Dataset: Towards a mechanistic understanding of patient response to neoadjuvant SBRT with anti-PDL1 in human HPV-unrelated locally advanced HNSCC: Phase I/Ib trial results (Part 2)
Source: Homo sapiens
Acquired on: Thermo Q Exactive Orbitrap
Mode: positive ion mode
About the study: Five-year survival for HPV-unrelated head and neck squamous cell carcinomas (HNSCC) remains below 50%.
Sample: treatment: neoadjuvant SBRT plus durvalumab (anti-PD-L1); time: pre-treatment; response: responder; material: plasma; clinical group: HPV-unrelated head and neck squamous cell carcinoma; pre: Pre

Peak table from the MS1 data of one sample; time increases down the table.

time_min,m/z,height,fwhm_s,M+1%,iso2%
0.75,382.988,2.1e5,6,-,-
0.75,385.991,1.6e5,6,-,-
0.75,299.105,1.3e5,8,-,-
0.75,955.182,9.9e4,6,-,-
0.75,158.037,8.1e4,4,-,-
0.76,112.519,7.7e4,6,-,-
0.76,124.036,1.7e5,2,-,-
0.76,84.057,1.3e5,3,-,-
0.77,108.523,5.0e4,5,-,-
0.77,176.010,1.6e5,17,-,-
0.77,933.198,1.6e5,6,-,-
0.77,956.178,1.0e5,6,-,-
0.77,123.532,7.5e4,2,-,-
0.77,133.993,5.6e4,3,-,-
0.77,172.152,4.8e4,7,-,-
0.78,384.994,2.4e5,6,-,-
0.78,355.011,2.3e5,14,-,-
0.78,391.986,1.5e5,3,-,-
0.78,935.197,1.3e5,6,-,-
0.78,648.101,1.2e5,7,-,-
0.78,527.182,1.0e5,6,-,-
0.78,332.049,9.2e4,2,-,-
0.78,237.096,8.1e4,9,-,-
0.78,73.532,4.6e4,4,-,-
0.78,127.039,4.4e4,2,-,-
0.78,664.088,2.7e5,9,-,-
0.78,609.146,2.0e5,9,-,-
0.78,122.547,2.0e5,3,-,-
0.78,99.092,1.7e5,5,-,-
0.78,132.531,1.5e5,4,-,-
0.78,386.991,1.5e5,6,-,-
0.78,353.009,1.3e5,18,-,-
0.78,636.104,1.2e5,11,-,-
0.78,343.015,1.2e5,17,-,-
0.78,372.994,1.1e5,4,-,-
0.78,111.091,7.1e4,3,-,-
0.78,195.526,6.6e4,3,-,-
0.78,129.102,6.6e4,5,-,-
0.78,736.077,5.6e4,8,-,-
0.78,98.096,4.9e4,3,-,-
0.78,122.060,4.5e4,24,-,-
0.79,86.060,4.0e5,2,-,-
0.79,177.087,3.9e5,25,-,-
0.79,370.999,3.5e5,7,-,-
0.79,175.012,3.5e5,24,-,-
0.79,210.009,1.8e5,9,-,-
0.79,168.982,1.8e5,12,-,-
0.79,647.102,1.5e5,9,-,-
0.79,124.956,1.2e5,6,-,-
0.79,352.016,1.2e5,16,-,-
0.79,89.071,1.2e5,9,-,-
0.79,205.064,8.2e4,3,-,-
0.79,214.988,7.9e4,3,-,-
0.79,128.118,6.3e4,1,-,-
0.79,171.006,6.3e4,6,-,-
0.79,147.044,5.9e4,3,-,-
0.79,190.049,5.4e4,3,-,-
0.80,108.023,1.9e5,5,-,-
0.80,634.104,1.8e5,8,-,-
0.80,115.086,1.1e5,13,-,-
0.80,164.136,1.1e5,59,-,-
0.80,155.003,9.1e4,8,-,-
0.80,135.003,6.5e4,3,-,-
0.80,81.070,5.4e4,2,-,-
0.80,87.092,2.6e5,4,-,-
0.80,81.520,1.8e5,2,-,-
0.80,106.086,1.5e5,4,-,-
0.80,112.520,1.0e5,4,-,-
0.80,113.107,6.6e4,2,-,-
0.80,132.048,4.3e4,7,-,-
0.81,112.024,3.4e4,2,-,-
0.81,86.060,3.6e5,6,-,-
0.81,644.108,1.4e5,9,-,-
0.81,932.195,9.9e4,7,-,-
0.81,901.234,9.2e4,5,-,-
0.81,153.993,4.5e4,4,-,-
0.81,637.108,3.8e4,3,-,-
0.82,640.106,1.0e5,15,-,-
0.82,357.008,7.7e4,4,-,-
0.82,107.518,6.0e4,4,-,-
0.82,120.025,8.9e4,4,-,-
0.82,635.106,6.4e4,5,-,-
0.82,90.091,5.3e4,4,-,-
0.82,187.126,4.4e4,55,-,-
0.83,934.197,2.1e5,7,-,-
0.83,130.987,1.0e5,10,-,-
0.83,921.195,6.7e4,8,-,-
0.83,146.117,5.8e4,4,-,-
0.83,446.993,5.6e4,6,-,-
0.83,190.084,5.2e4,8,-,-
0.83,116.107,1.8e5,5,-,-
0.83,134.039,1.3e5,5,-,-
0.83,70.065,1.2e5,4,-,-
0.83,134.117,1.0e5,6,-,-
0.83,132.983,5.3e4,5,-,-
0.84,106.520,1.2e5,8,-,-
0.84,199.180,6.9e4,3,-,-
0.84,127.075,5.2e4,7,-,-
0.84,936.200,4.6e4,4,-,-
0.84,132.085,4.1e4,4,-,-
0.84,198.097,4.0e4,3,-,-
0.84,629.104,2.1e5,16,34,-
0.84,127.979,5.3e4,7,-,-
0.84,172.004,4.9e4,11,-,-
0.84,174.012,4.0e4,4,-,-
0.84,227.200,3.6e4,11,-,-
0.85,96.515,9.2e4,5,-,-
0.85,118.050,6.4e4,4,-,-
0.85,129.980,6.0e4,7,-,-
0.85,447.991,5.7e4,10,-,-
0.85,191.091,5.2e4,5,-,-
0.85,228.232,4.2e4,2,-,-
0.85,160.080,3.8e4,2,-,-
0.85,175.985,3.5e4,2,-,-
0.85,213.185,2.9e4,2,-,-
0.85,283.262,7.2e4,15,-,-
0.85,130.977,6.4e4,9,-,-
0.85,388.020,6.1e4,19,-,-
0.85,101.011,4.9e4,6,-,-
0.85,173.081,4.7e4,9,-,-
0.85,131.985,4.2e4,5,-,-
0.85,89.507,3.5e4,2,-,-
0.86,100.039,6.6e4,20,-,-
0.86,117.066,4.8e4,2,-,-
0.86,70.013,4.0e4,11,-,-
0.86,124.038,3.9e4,3,-,-
0.86,148.988,4.0e4,4,-,-
0.87,133.032,2.0e5,2,-,-
0.87,148.043,1.6e5,2,-,-
0.87,187.985,6.1e4,7,-,-
0.87,129.018,5.3e4,1,-,-
0.87,104.053,5.0e4,2,-,-
0.87,538.034,4.8e4,2,-,-
0.87,698.024,4.6e4,18,-,-
0.87,103.086,3.2e4,2,-,-
0.87,162.058,2.7e4,2,-,-
0.88,210.061,3.6e5,4,-,-
0.88,229.012,1.4e5,2,-,-
0.88,148.097,1.2e5,5,-,-
0.88,185.165,7.7e4,2,-,-
0.88,119.049,6.8e4,3,-,-
0.88,193.034,6.8e4,4,-,-
0.88,192.069,6.2e4,3,-,-
0.88,179.093,6.2e4,6,-,-
0.88,174.034,5.3e4,4,-,-
0.88,205.028,5.1e4,2,-,-
0.88,241.215,4.8e4,2,-,-
0.88,117.980,4.1e4,5,-,-
0.88,231.084,4.1e4,3,-,-
0.88,123.044,2.2e5,6,-,-
0.88,114.055,1.6e5,11,-,-
0.88,147.044,1.1e5,6,-,-
0.88,406.030,6.3e4,13,-,-
0.88,226.128,6.2e4,4,-,-
0.88,175.024,4.7e4,3,-,-
0.88,231.007,4.7e4,2,-,-
0.88,127.039,4.6e4,6,-,-
0.88,203.066,4.0e4,4,-,-
0.88,195.087,3.2e4,3,-,-
0.89,113.071,1.6e5,62,-,-
0.89,107.019,5.8e4,10,-,-
0.89,289.981,5.2e4,6,-,-
0.89,158.081,4.8e4,40,-,-
0.89,143.107,4.7e4,19,-,-
0.89,159.083,3.4e4,5,-,-
0.89,205.064,2.0e5,2,-,-
0.89,156.102,3.1e4,2,-,-
0.89,153.127,3.0e4,3,-,-
0.90,133.100,4.6e4,16,-,-
0.90,70.065,9.5e4,3,-,-
0.90,101.060,8.0e4,54,-,-
0.90,169.097,6.2e4,6,-,-
0.90,101.096,4.0e4,21,-,-
0.90,100.087,4.0e4,6,-,-
0.90,697.022,3.5e4,2,-,-
0.91,79.018,6.1e4,19,-,-
0.91,69.070,5.1e4,15,-,-
0.91,699.022,4.5e4,6,-,-
0.91,358.996,4.4e4,48,-,-
0.93,146.044,1.3e5,7,-,-
0.93,236.074,1.1e5,16,-,-
0.93,139.086,5.2e4,2,-,-
0.93,340.021,4.5e4,6,-,-
0.93,176.128,4.4e4,19,-,-
0.93,137.964,4.2e4,10,-,-
0.93,186.131,4.0e4,8,-,-
0.93,292.683,2.8e4,2,-,-
0.94,252.943,4.4e4,41,-,-
0.94,138.980,4.4e4,49,-,-
0.94,175.511,2.6e5,18,-,-
0.94,219.047,2.5e5,55,18,-
0.94,695.017,1.7e5,17,40,-
0.94,229.154,1.2e5,15,-,-
0.94,70.065,8.8e4,10,-,-
0.94,73.065,7.0e4,19,-,-
0.94,142.123,6.7e4,28,-,-
0.94,691.011,6.6e4,15,-,-
0.94,387.989,5.8e4,16,-,-
0.94,368.994,5.3e4,14,-,-
0.94,434.991,5.1e4,24,-,-
